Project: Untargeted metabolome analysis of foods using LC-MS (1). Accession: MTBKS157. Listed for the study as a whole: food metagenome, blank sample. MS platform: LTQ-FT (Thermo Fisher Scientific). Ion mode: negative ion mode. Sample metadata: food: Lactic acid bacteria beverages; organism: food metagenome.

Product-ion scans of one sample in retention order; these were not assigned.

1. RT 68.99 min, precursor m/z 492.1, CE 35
396.5 3
423.0 3
445.3 6
446.1 6
454.3 19
455.4 20
456.3 100
457.3 3
473.9 13
474.9 3

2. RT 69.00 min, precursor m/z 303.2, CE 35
267.9 5
285.2 100
287.1 3

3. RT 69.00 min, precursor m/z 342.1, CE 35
113.1 10
113.8 13
144.0 9
179.0 51
179.8 43
283.4 9
298.3 9
306.8 10
323.3 100
324.4 32

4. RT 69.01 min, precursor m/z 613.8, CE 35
357.2 19
405.0 29
486.4 26
525.9 36
553.2 31
567.1 100
570.4 38
593.8 19
595.7 57
596.5 28

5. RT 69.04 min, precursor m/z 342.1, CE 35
161.0 8
178.9 27
179.9 20
213.2 6
279.1 6
297.4 9
303.4 6
323.3 100
324.3 25
325.4 12

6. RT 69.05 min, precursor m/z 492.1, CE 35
311.7 3
445.5 4
447.4 4
448.2 3
454.2 44
455.2 17
456.3 100
457.4 10
473.2 3
473.9 6

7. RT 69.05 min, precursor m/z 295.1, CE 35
100.8 22
112.9 25
143.0 15
157.1 14
161.0 55
233.1 16
235.0 30
237.0 15
251.2 100
277.3 76

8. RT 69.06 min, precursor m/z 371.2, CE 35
201.0 4
299.2 5
309.5 5
311.2 6
325.1 8
327.3 12
335.4 6
339.1 6
353.3 100
355.3 7

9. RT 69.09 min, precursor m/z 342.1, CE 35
100.8 11
179.0 53
179.9 28
272.0 17
304.1 11
306.0 11
323.3 100
324.3 40
325.1 12
326.3 13

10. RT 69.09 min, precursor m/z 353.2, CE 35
201.1 3
259.2 8
275.1 4
293.2 3
307.1 9
309.3 11
317.4 7
335.3 100
336.3 2
337.3 18

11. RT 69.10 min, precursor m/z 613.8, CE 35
225.3 49
545.3 26
546.0 41
555.1 58
556.1 59
558.8 49
568.1 40
577.6 36
578.4 41
595.7 100

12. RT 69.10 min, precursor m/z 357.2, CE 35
229.2 4
257.2 3
283.3 4
295.1 3
297.2 3
313.2 6
321.4 4
323.3 9
339.3 100
341.3 10

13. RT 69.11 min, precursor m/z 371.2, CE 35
241.1 5
283.3 6
297.2 9
309.3 7
311.2 4
325.2 18
327.1 9
335.3 15
353.3 100
355.4 14

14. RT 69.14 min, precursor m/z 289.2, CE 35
271.3 100
273.2 3

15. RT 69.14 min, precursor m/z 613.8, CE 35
406.1 73
415.3 47
428.0 64
433.4 83
552.3 90
566.8 100
567.9 75
569.7 55
577.1 49
596.2 96

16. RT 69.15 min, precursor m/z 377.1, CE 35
179.1 6
211.2 5
215.0 7
330.9 14
332.9 6
334.2 6
341.3 100
349.0 11
358.4 22
359.4 5

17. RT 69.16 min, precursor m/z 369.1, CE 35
267.2 4
309.1 6
311.3 4
322.3 4
323.1 100
325.2 9
339.2 5
341.2 7
350.3 8
351.3 36

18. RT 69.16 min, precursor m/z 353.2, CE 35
259.2 5
269.2 3
292.9 9
307.1 2
309.3 10
316.0 4
317.3 7
318.1 3
335.3 100
337.1 16

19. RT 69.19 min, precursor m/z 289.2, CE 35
271.2 100
273.2 4

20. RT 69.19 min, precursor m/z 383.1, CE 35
113.1 3
293.1 4
301.3 4
323.3 25
337.1 9
339.3 9
341.1 100
346.7 6
364.4 10
365.3 28

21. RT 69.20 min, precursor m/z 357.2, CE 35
267.1 6
269.1 6
271.5 4
283.3 5
285.1 5
311.0 11
321.2 5
323.4 10
339.2 100
341.2 14

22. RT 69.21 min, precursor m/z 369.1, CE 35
191.2 4
239.1 3
301.2 4
307.0 4
307.7 4
323.1 100
325.4 4
341.1 5
350.4 7
351.4 34

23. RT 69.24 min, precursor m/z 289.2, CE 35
271.3 100
273.2 3

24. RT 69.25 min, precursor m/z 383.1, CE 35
231.0 2
295.0 3
321.4 7
323.1 41
337.2 7
339.2 8
341.1 100
355.3 2
364.2 3
365.3 17

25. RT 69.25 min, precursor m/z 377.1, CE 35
161.0 9
179.1 9
192.1 5
215.1 7
281.1 5
287.2 6
331.1 15
341.2 100
358.5 6
359.2 23

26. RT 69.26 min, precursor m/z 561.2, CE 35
226.9 20
229.1 20
274.9 25
453.2 29
460.5 21
465.3 45
496.8 28
514.8 100
537.5 49
543.1 100

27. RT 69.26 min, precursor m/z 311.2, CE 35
183.1 100
184.1 11
249.6 12
263.2 14
265.2 7
267.3 17
275.1 9
283.3 7
293.2 91
311.4 22

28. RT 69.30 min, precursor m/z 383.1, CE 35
148.8 6
253.1 4
293.1 4
321.3 6
323.2 54
337.1 12
339.1 21
339.8 4
341.2 100
365.3 23

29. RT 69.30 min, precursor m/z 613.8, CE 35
265.2 30
393.1 22
429.5 24
501.3 29
517.5 23
546.5 32
564.8 49
567.0 100
577.6 57
595.2 67

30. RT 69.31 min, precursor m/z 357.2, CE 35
243.2 3
271.3 5
277.2 5
285.2 4
295.2 4
311.2 6
321.1 5
323.4 10
339.3 100
341.3 17

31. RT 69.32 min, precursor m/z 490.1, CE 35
375.3 2
444.3 4
446.2 5
452.1 3
453.2 2
454.2 100
455.1 6
471.6 7

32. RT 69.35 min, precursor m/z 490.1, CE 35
235.8 2
397.4 2
401.9 2
430.3 2
443.5 5
446.8 2
452.2 4
454.3 100
455.2 8
472.0 4

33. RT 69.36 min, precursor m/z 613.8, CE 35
271.2 32
392.0 36
512.1 25
555.8 100
565.4 29
567.1 35
577.5 24
586.8 36
591.0 28
614.0 35

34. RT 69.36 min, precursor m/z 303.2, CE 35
268.1 2
285.3 100
287.2 3

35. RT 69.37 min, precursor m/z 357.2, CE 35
269.3 3
297.3 7
311.1 9
313.2 9
315.3 4
322.0 4
323.3 8
339.3 100
340.2 6
341.3 16

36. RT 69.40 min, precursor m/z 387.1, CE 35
341.2 100
343.2 3
368.4 5
369.2 9

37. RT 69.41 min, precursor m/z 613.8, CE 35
323.1 56
515.0 90
520.1 38
523.2 41
529.3 44
570.2 71
577.3 82
585.1 43
595.3 100
596.3 41

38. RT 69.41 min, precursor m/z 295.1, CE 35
115.1 15
127.0 14
129.0 14
142.9 32
157.1 15
161.0 19
235.0 23
251.2 68
259.7 26
277.2 100

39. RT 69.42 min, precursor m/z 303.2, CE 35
259.1 3
267.9 2
285.3 100

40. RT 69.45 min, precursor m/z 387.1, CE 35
325.5 2
341.2 100
342.6 2
369.4 9
371.4 2

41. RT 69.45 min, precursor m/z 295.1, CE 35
114.9 27
161.0 41
163.2 32
179.1 24
234.8 38
237.3 28
247.4 21
251.2 100
259.9 23
277.2 99

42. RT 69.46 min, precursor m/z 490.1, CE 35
328.0 2
397.3 3
443.6 5
445.0 2
446.0 3
452.5 3
454.2 100
455.2 3
472.2 11
473.4 2

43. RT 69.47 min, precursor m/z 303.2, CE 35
285.3 100
287.2 2

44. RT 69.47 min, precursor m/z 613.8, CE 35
499.0 45
525.3 75
531.3 48
567.0 100
568.2 67
577.4 69
578.2 55
595.2 78
604.1 41
612.0 40

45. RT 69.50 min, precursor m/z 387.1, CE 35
327.2 3
341.1 100
342.3 2
343.1 4
344.8 3
351.3 4
368.3 4
369.3 17

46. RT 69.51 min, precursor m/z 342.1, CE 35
158.0 10
179.0 29
180.0 29
185.0 8
246.0 9
271.3 9
297.4 13
323.4 100
324.4 33
325.2 24

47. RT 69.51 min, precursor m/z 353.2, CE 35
257.3 5
259.3 6
307.1 8
309.2 8
316.0 5
317.2 8
318.2 4
319.2 4
335.2 100
337.3 18

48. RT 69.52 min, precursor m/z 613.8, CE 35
421.5 42
425.5 48
471.1 34
523.5 43
554.3 33
567.2 21
568.0 28
570.1 38
578.0 31
595.0 100

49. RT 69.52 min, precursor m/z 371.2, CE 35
300.6 3
309.3 4
311.4 4
325.3 8
327.1 5
328.0 3
335.3 8
336.2 5
353.4 100
355.3 4

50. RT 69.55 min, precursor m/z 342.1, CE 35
119.0 16
143.3 12
161.9 12
175.4 9
179.0 50
297.0 13
312.1 7
323.3 100
324.3 58
325.5 25

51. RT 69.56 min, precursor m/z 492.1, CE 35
402.1 5
445.4 19
446.1 3
449.1 5
454.4 49
455.2 12
456.2 100
474.1 11
477.1 3
480.0 4

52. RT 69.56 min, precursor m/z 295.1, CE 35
125.0 14
127.0 18
130.9 17
142.9 16
161.0 50
199.1 18
235.0 16
237.4 25
251.1 62
277.2 100

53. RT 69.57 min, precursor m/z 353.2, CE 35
257.0 5
259.4 10
291.1 5
307.2 9
309.3 11
317.4 13
325.5 4
335.3 100
336.4 4
337.2 19

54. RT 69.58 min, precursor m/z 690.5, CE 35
347.7 36
469.9 36
523.1 39
578.6 39
593.3 41
612.0 35
629.3 100
632.0 51
633.7 91
643.9 68

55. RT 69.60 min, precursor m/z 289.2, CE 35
271.2 100
273.2 3

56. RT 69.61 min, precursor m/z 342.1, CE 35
113.0 27
118.8 19
178.9 40
180.0 46
281.4 17
297.2 24
298.1 22
309.1 17
323.2 100
324.3 51

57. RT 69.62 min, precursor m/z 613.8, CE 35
434.4 17
475.5 15
506.1 15
529.7 15
567.2 27
568.6 63
578.6 35
594.9 41
596.1 100
605.2 16

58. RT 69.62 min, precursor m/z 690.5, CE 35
379.5 34
480.3 39
598.1 44
602.4 41
654.2 45
668.2 33
672.8 100
673.6 44
686.9 94
690.8 40

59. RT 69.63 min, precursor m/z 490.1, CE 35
399.8 3
445.2 4
446.3 9
448.6 4
454.2 33
455.1 8
456.2 100
474.2 5
477.5 2

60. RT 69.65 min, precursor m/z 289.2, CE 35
271.2 100
273.2 3
